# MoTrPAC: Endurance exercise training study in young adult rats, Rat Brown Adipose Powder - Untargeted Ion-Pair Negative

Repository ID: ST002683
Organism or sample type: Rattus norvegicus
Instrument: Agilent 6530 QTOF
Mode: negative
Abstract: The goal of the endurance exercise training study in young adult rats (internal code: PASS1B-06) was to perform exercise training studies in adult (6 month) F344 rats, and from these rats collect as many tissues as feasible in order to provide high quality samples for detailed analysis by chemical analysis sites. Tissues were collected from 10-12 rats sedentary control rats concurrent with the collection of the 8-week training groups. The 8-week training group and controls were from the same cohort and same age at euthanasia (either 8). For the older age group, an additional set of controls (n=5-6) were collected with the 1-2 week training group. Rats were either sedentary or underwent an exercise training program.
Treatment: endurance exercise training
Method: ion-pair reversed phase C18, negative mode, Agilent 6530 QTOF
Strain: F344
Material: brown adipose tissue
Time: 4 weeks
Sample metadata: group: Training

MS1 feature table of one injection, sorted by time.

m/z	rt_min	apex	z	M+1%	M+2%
1194.997	6.76	5.0e3	1	36	-
666.058	6.76	4.2e3	-	-	-
341.006	6.76	3.9e3	-	-	-
1188.979	6.76	3.7e3	-	-	-
744.966	6.76	3.5e3	-	-	-
467.903	6.76	3.4e3	-	-	-
570.281	6.76	3.2e3	-	-	-
472.905	6.76	2.7e3	-	-	-
496.916	6.76	2.6e3	-	-	-
469.901	6.76	2.6e3	-	-	-
668.930	6.76	2.5e3	-	-	-
766.950	6.76	2.4e3	-	-	-
840.947	6.76	2.3e3	-	-	-
916.982	6.76	2.3e3	-	-	-
636.934	6.76	2.3e3	-	-	-
1022.984	6.78	7.6e3	1	30	-
478.946	6.78	4.4e3	-	-	-
534.187	6.78	3.2e3	-	-	-
298.887	6.78	2.8e3	-	-	-
464.982	6.78	2.5e3	-	-	-
1152.940	6.78	2.1e3	-	-	-
178.885	6.80	4.8e3	-	-	-
946.987	6.80	3.9e3	1	28	-
594.933	6.80	2.7e3	-	-	-
1044.964	6.80	2.6e3	-	-	-
387.987	6.80	2.4e3	-	-	-
506.999	6.81	9.0e3	-	-	-
502.988	6.81	7.6e3	-	-	-
332.970	6.81	6.5e3	-	-	-
524.970	6.81	5.4e3	-	-	-
335.013	6.81	5.2e3	-	-	-
679.010	6.81	4.9e3	-	-	-
482.102	6.81	2.7e3	-	-	-
367.054	6.83	7.8e3	-	-	-
543.077	6.83	7.7e3	-	-	-
457.003	6.83	7.0e3	-	-	-
435.021	6.83	6.7e3	-	-	-
352.956	6.83	6.5e3	-	-	-
611.043	6.83	5.9e3	-	-	-
513.014	6.83	5.8e3	-	-	-
319.017	6.83	5.4e3	-	-	-
313.003	6.83	5.0e3	-	-	-
499.052	6.83	4.7e3	-	-	-
561.049	6.83	3.9e3	-	-	-
583.031	6.83	3.4e3	-	-	-
700.989	6.83	3.2e3	-	-	-
354.954	6.83	2.7e3	-	-	-
546.951	6.83	2.5e3	-	-	-
437.018	6.83	2.5e3	-	-	-
604.974	6.83	2.5e3	-	-	-
487.017	6.83	2.2e3	-	-	-
305.055	6.85	9.4e3	-	-	-
185.043	6.85	8.9e3	-	-	-
445.048	6.85	8.1e3	-	-	-
439.030	6.85	8.0e3	-	-	-
218.981	6.85	7.7e3	-	-	-
387.058	6.85	7.4e3	-	-	-
349.081	6.85	7.1e3	-	-	-
477.009	6.85	7.0e3	-	-	-
431.084	6.85	5.9e3	-	-	-
300.984	6.85	4.8e3	-	-	-
401.020	6.85	4.6e3	-	-	-
389.036	6.85	4.4e3	-	-	-
469.055	6.85	4.0e3	-	-	-
265.004	6.85	3.8e3	-	-	-
311.072	6.85	3.7e3	-	-	-
354.993	6.85	3.0e3	-	-	-
220.977	6.85	2.9e3	-	-	-
393.075	6.85	2.8e3	-	-	-
475.109	6.85	2.6e3	-	-	-
267.046	6.85	2.5e3	-	-	-
376.976	6.85	2.3e3	-	-	-
427.013	6.85	2.2e3	-	-	-
362.993	6.85	2.1e3	-	-	-
425.032	6.86	4.7e3	-	-	-
426.076	6.86	3.5e3	-	-	-
382.987	6.86	3.3e3	-	-	-
349.046	6.86	3.3e3	-	-	-
455.026	6.86	3.2e3	-	-	-
595.041	6.86	3.1e3	-	-	-
318.077	6.86	3.0e3	-	-	-
274.913	6.86	2.9e3	-	-	-
478.090	6.88	9.9e3	1	22	-
500.072	6.88	8.1e3	-	-	-
1001.920	6.88	4.3e3	-	-	-
141.915	6.88	4.0e3	-	-	-
344.056	6.88	4.0e3	-	-	-
180.842	6.90	9.7e3	-	-	-
346.058	6.90	8.6e3	1	19	-
115.921	6.90	8.4e3	-	-	-
100.934	6.90	6.1e3	-	-	-
99.926	6.90	4.7e3	-	-	-
143.913	6.90	3.6e3	-	-	-
999.920	6.90	3.5e3	-	-	-
158.845	6.90	3.4e3	-	-	-
406.006	6.90	3.3e3	-	-	-
494.044	6.90	3.3e3	-	-	-
522.051	6.90	2.9e3	-	-	-
388.002	6.90	2.7e3	-	-	-
176.936	6.90	2.4e3	-	-	-
607.132	6.90	2.3e3	-	-	-
382.052	6.91	7.1e3	-	-	-
404.044	6.91	6.9e3	-	-	-
426.031	6.91	4.8e3	-	-	-
191.020	6.91	3.9e3	-	-	-
410.062	6.91	3.5e3	-	-	-
486.042	6.91	3.4e3	-	-	-
163.896	6.91	2.9e3	-	-	-
350.041	6.91	2.8e3	-	-	-
473.101	6.91	2.4e3	-	-	-
360.014	6.93	5.5e3	-	-	-
514.983	6.93	4.1e3	-	-	-
301.969	6.93	4.0e3	-	-	-
265.944	6.93	2.2e3	-	-	-
596.986	6.93	2.1e3	-	-	-
325.991	6.93	2.1e3	-	-	-
385.023	6.95	3.6e3	-	-	-
520.996	6.95	3.1e3	-	-	-
198.920	6.95	2.9e3	-	-	-
248.021	6.95	2.9e3	-	-	-
250.995	6.95	2.8e3	-	-	-
399.979	6.95	2.5e3	-	-	-
438.992	6.96	3.4e3	-	-	-
390.933	6.96	3.2e3	-	-	-
472.935	6.96	2.4e3	-	-	-
192.988	6.96	2.3e3	-	-	-
288.121	6.98	6.9e3	-	-	-
255.985	6.98	3.9e3	-	-	-
310.102	6.98	3.7e3	-	-	-
301.975	6.98	3.2e3	-	-	-
424.937	6.98	2.1e3	-	-	-
110.986	7.00	4.0e3	-	-	-
454.962	7.00	3.2e3	-	-	-
446.098	7.00	2.7e3	-	-	-
378.977	7.00	2.5e3	-	-	-
372.961	7.01	4.9e3	-	-	-
296.974	7.01	3.9e3	-	-	-
119.948	7.01	3.8e3	-	-	-
319.956	7.01	2.3e3	-	-	-
464.014	7.01	2.1e3	-	-	-
368.154	7.03	2.9e3	-	-	-
436.946	7.03	2.6e3	-	-	-
318.973	7.05	3.3e3	-	-	-
350.109	7.05	2.8e3	-	-	-
501.956	7.05	2.3e3	-	-	-
540.970	7.06	3.3e3	-	-	-
518.951	7.06	2.8e3	-	-	-
376.923	7.06	2.4e3	-	-	-
517.958	7.06	2.1e3	-	-	-
276.942	7.08	6.5e3	-	-	-
358.947	7.08	6.2e3	-	-	-
143.992	7.08	5.7e3	-	-	-
282.959	7.08	4.6e3	-	-	-
434.952	7.08	4.5e3	1	43	-
408.983	7.08	2.7e3	-	-	-
507.978	7.08	2.6e3	-	-	-
484.975	7.08	2.6e3	-	-	-
343.970	7.08	2.5e3	-	-	-
498.984	7.10	8.5e3	1	20	-
480.985	7.10	7.3e3	1	21	-
416.982	7.10	6.3e3	1	22	-
392.965	7.10	4.1e3	-	-	-
236.948	7.10	3.0e3	-	-	-
383.983	7.10	3.0e3	-	-	-
429.016	7.10	2.9e3	-	-	-
243.027	7.10	2.9e3	-	-	-
622.971	7.10	2.8e3	-	-	-
562.986	7.10	2.5e3	-	-	-
463.012	7.11	9.6e3	-	-	-
305.023	7.11	7.8e3	1	20	-
387.027	7.11	7.5e3	-	-	-
374.993	7.11	7.3e3	1	13	-
219.979	7.11	6.2e3	-	-	-
440.965	7.11	5.7e3	-	-	-
516.955	7.11	5.6e3	-	-	-
587.004	7.11	4.9e3	-	-	-
400.979	7.11	4.8e3	-	-	-
522.966	7.11	4.7e3	-	-	-
580.988	7.11	4.6e3	-	-	-
456.996	7.11	4.4e3	-	-	-
347.013	7.11	4.4e3	-	-	-
598.958	7.11	4.3e3	1	32	55
474.967	7.11	4.1e3	-	-	-
469.030	7.11	3.9e3	-	-	-
425.973	7.11	3.5e3	-	-	-
556.973	7.11	3.4e3	-	-	-
134.895	7.11	3.1e3	-	-	-
511.016	7.11	3.1e3	-	-	-
258.992	7.11	3.1e3	-	-	-
301.979	7.11	2.9e3	-	-	-
117.929	7.11	2.8e3	-	-	-
546.989	7.11	2.7e3	-	-	-
604.969	7.11	2.7e3	-	-	-
325.030	7.11	2.6e3	-	-	-
640.945	7.11	2.6e3	-	-	-
277.182	7.11	2.5e3	-	-	-
576.935	7.11	2.5e3	-	-	-
364.962	7.11	2.5e3	-	-	-
311.015	7.11	2.4e3	-	-	-
494.934	7.11	2.4e3	-	-	-
